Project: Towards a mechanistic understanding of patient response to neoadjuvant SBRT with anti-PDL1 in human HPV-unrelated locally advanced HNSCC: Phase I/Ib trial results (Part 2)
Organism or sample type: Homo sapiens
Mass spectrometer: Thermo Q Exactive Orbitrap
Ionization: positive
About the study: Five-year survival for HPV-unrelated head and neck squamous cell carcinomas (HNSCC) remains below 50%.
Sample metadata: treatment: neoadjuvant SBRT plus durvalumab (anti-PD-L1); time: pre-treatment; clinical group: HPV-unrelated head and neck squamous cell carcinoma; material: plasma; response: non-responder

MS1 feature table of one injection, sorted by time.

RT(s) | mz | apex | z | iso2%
107 | 299.045 | 2.1e5 | - | -
107 | 826.752 | 4.6e5 | - | -
107 | 300.053 | 4.1e5 | - | -
107 | 878.584 | 4.0e5 | - | -
107 | 300.029 | 3.9e5 | - | -
107 | 211.115 | 3.4e5 | - | -
107 | 589.792 | 3.4e5 | - | -
107 | 243.063 | 3.0e5 | - | -
107 | 851.903 | 2.6e5 | - | -
107 | 141.091 | 2.6e5 | - | -
107 | 416.285 | 2.3e5 | - | -
107 | 851.809 | 2.2e5 | - | -
107 | 171.138 | 2.0e5 | - | -
107 | 965.491 | 1.9e5 | - | -
107 | 85.078 | 1.8e5 | - | -
107 | 759.912 | 2.6e5 | - | -
107 | 803.278 | 2.5e5 | - | -
107 | 185.165 | 1.9e5 | - | -
108 | 237.169 | 2.7e5 | - | -
108 | 105.033 | 2.3e5 | - | -
108 | 363.237 | 2.2e5 | - | -
108 | 112.519 | 1.2e5 | - | -
108 | 281.195 | 3.2e5 | - | -
108 | 84.057 | 3.9e5 | - | -
108 | 386.274 | 3.7e5 | - | -
108 | 342.248 | 3.1e5 | - | -
108 | 257.167 | 1.7e5 | - | -
108 | 242.982 | 1.5e5 | - | -
108 | 259.153 | 1.5e5 | - | -
108 | 201.008 | 1.1e5 | - | -
108 | 100.513 | 8.3e4 | - | -
108 | 73.065 | 7.5e4 | - | -
109 | 201.112 | 3.7e5 | - | -
109 | 430.300 | 2.9e5 | - | -
109 | 207.101 | 2.8e5 | - | -
109 | 279.083 | 2.7e5 | - | -
109 | 204.123 | 2.5e5 | - | -
109 | 241.104 | 2.5e5 | - | -
109 | 84.044 | 2.1e5 | - | -
109 | 474.327 | 2.0e5 | - | -
109 | 227.175 | 1.8e5 | - | -
109 | 161.096 | 1.6e5 | - | -
109 | 209.078 | 1.5e5 | - | -
109 | 178.991 | 1.5e5 | - | -
109 | 195.101 | 1.3e5 | - | -
109 | 225.112 | 1.2e5 | - | -
109 | 128.951 | 1.1e5 | - | -
109 | 93.037 | 1.1e5 | - | -
109 | 179.070 | 1.0e5 | - | -
109 | 141.959 | 9.0e4 | - | -
109 | 257.138 | 8.1e4 | - | -
109 | 158.992 | 8.1e4 | - | -
109 | 98.984 | 7.3e4 | - | -
109 | 242.034 | 7.0e4 | - | -
109 | 186.986 | 6.7e4 | - | -
109 | 94.045 | 2.4e5 | - | -
109 | 332.243 | 2.2e5 | - | -
109 | 299.148 | 2.0e5 | - | -
109 | 115.088 | 1.4e5 | - | -
109 | 300.216 | 1.1e5 | - | -
109 | 172.133 | 2.7e5 | - | -
109 | 91.504 | 2.1e5 | - | -
109 | 100.510 | 1.3e5 | - | -
109 | 378.111 | 1.0e5 | - | -
109 | 165.076 | 8.1e4 | - | -
109 | 171.034 | 5.8e4 | - | -
110 | 90.507 | 4.3e5 | - | -
110 | 186.221 | 4.3e5 | - | -
110 | 134.060 | 3.9e5 | - | -
110 | 102.034 | 3.7e5 | - | -
110 | 185.114 | 3.0e5 | - | -
110 | 175.954 | 2.8e5 | - | -
110 | 124.087 | 2.6e5 | - | -
110 | 312.216 | 2.4e5 | - | -
110 | 89.507 | 2.3e5 | - | -
110 | 414.336 | 2.2e5 | - | -
110 | 218.978 | 1.6e5 | - | -
110 | 143.981 | 1.3e5 | - | -
110 | 183.020 | 1.2e5 | - | -
110 | 79.021 | 1.1e5 | - | -
110 | 69.045 | 1.1e5 | - | -
110 | 144.957 | 1.0e5 | - | -
110 | 98.961 | 8.5e4 | - | -
110 | 116.524 | 8.0e4 | - | -
110 | 124.956 | 8.0e4 | - | -
110 | 188.978 | 6.7e4 | - | -
110 | 109.101 | 6.3e4 | - | -
110 | 166.991 | 6.3e4 | - | -
110 | 186.981 | 4.3e5 | - | -
110 | 91.006 | 4.1e5 | - | -
110 | 215.983 | 4.1e5 | - | -
110 | 174.957 | 3.5e5 | - | -
110 | 183.010 | 3.4e5 | - | -
110 | 195.993 | 3.4e5 | - | -
110 | 198.017 | 3.4e5 | - | -
110 | 226.012 | 3.1e5 | - | -
110 | 153.993 | 3.0e5 | - | -
110 | 190.979 | 3.0e5 | - | -
110 | 217.979 | 2.5e5 | - | -
110 | 196.017 | 2.5e5 | - | -
110 | 74.096 | 2.3e5 | - | -
110 | 110.522 | 2.3e5 | - | -
110 | 259.117 | 2.3e5 | - | -
110 | 614.776 | 2.1e5 | - | -
110 | 172.956 | 2.1e5 | - | -
110 | 227.010 | 2.1e5 | - | -
110 | 181.086 | 2.0e5 | - | -
110 | 207.017 | 2.0e5 | - | -
110 | 313.161 | 1.9e5 | - | -
110 | 181.988 | 1.9e5 | - | -
110 | 192.976 | 1.8e5 | - | -
110 | 88.112 | 1.7e5 | - | -
110 | 139.018 | 1.7e5 | - | -
110 | 718.279 | 1.7e5 | - | -
110 | 167.013 | 1.7e5 | - | -
110 | 88.076 | 1.6e5 | - | -
110 | 346.009 | 1.6e5 | - | -
110 | 636.758 | 1.6e5 | - | -
110 | 632.806 | 1.6e5 | - | -
110 | 291.180 | 1.6e5 | - | -
110 | 228.007 | 1.5e5 | - | -
110 | 176.952 | 1.5e5 | - | -
110 | 140.996 | 1.5e5 | - | -
110 | 464.191 | 1.5e5 | - | -
110 | 213.983 | 1.5e5 | - | -
110 | 200.012 | 1.5e5 | - | -
110 | 98.013 | 1.4e5 | - | -
110 | 138.995 | 1.4e5 | - | -
110 | 153.138 | 1.4e5 | - | -
110 | 109.022 | 1.3e5 | - | -
110 | 271.154 | 1.3e5 | - | -
110 | 271.164 | 1.3e5 | - | -
110 | 208.015 | 1.2e5 | - | -
110 | 152.995 | 1.2e5 | - | -
110 | 165.091 | 1.1e5 | - | -
110 | 113.071 | 1.1e5 | - | -
110 | 194.975 | 1.1e5 | - | -
110 | 160.983 | 1.1e5 | - | -
110 | 224.011 | 1.1e5 | - | -
110 | 130.522 | 1.0e5 | - | -
110 | 172.975 | 1.0e5 | - | -
110 | 392.090 | 9.6e4 | - | -
110 | 150.996 | 9.1e4 | - | -
110 | 126.972 | 8.9e4 | - | -
110 | 466.312 | 8.5e4 | - | -
110 | 219.976 | 8.4e4 | - | -
110 | 182.022 | 8.2e4 | - | -
110 | 143.070 | 8.1e4 | - | -
110 | 133.530 | 8.1e4 | - | -
110 | 399.177 | 8.1e4 | - | -
110 | 177.951 | 7.8e4 | - | -
110 | 182.012 | 7.6e4 | - | -
110 | 193.122 | 7.3e4 | - | -
110 | 164.136 | 7.1e4 | - | -
110 | 311.146 | 6.8e4 | - | -
110 | 209.013 | 6.8e4 | - | -
110 | 86.087 | 6.0e4 | - | -
110 | 400.290 | 1.6e5 | - | -
110 | 251.185 | 1.3e5 | - | -
110 | 299.110 | 1.1e5 | - | -
110 | 150.128 | 1.1e5 | - | -
110 | 295.211 | 9.8e4 | - | -
110 | 116.070 | 8.6e4 | - | -
110 | 89.008 | 4.6e4 | - | -
111 | 166.045 | 2.2e5 | - | -
111 | 214.143 | 2.1e5 | - | -
111 | 444.316 | 2.1e5 | - | -
111 | 488.342 | 1.5e5 | - | -
111 | 520.339 | 1.3e5 | - | -
111 | 277.101 | 1.2e5 | - | -
111 | 329.087 | 1.0e5 | - | -
111 | 130.086 | 8.9e4 | - | -
111 | 90.055 | 7.4e4 | - | -
111 | 102.509 | 7.2e4 | - | -
111 | 143.107 | 6.0e4 | - | -
111 | 112.967 | 5.5e4 | - | -
111 | 123.055 | 5.3e4 | - | -
111 | 186.558 | 1.9e5 | - | -
111 | 242.011 | 1.6e5 | - | -
111 | 81.070 | 1.4e5 | - | -
111 | 211.132 | 7.7e4 | - | -
111 | 513.246 | 4.3e5 | - | -
111 | 482.295 | 3.7e5 | - | -
111 | 514.185 | 3.4e5 | - | -
111 | 133.101 | 2.7e5 | - | -
111 | 124.076 | 2.6e5 | - | -
111 | 244.011 | 2.4e5 | - | -
111 | 471.277 | 2.4e5 | - | -
111 | 85.065 | 2.3e5 | - | -
111 | 170.081 | 2.2e5 | - | -
111 | 146.117 | 1.9e5 | - | -
111 | 252.111 | 1.8e5 | - | -
111 | 164.546 | 1.8e5 | - | -
111 | 96.081 | 1.4e5 | - | -
111 | 137.096 | 1.4e5 | - | -
111 | 335.078 | 1.4e5 | - | -
111 | 69.069 | 1.3e5 | - | -
111 | 559.161 | 1.3e5 | - | -
111 | 334.185 | 1.1e5 | - | -
111 | 512.250 | 1.0e5 | - | -
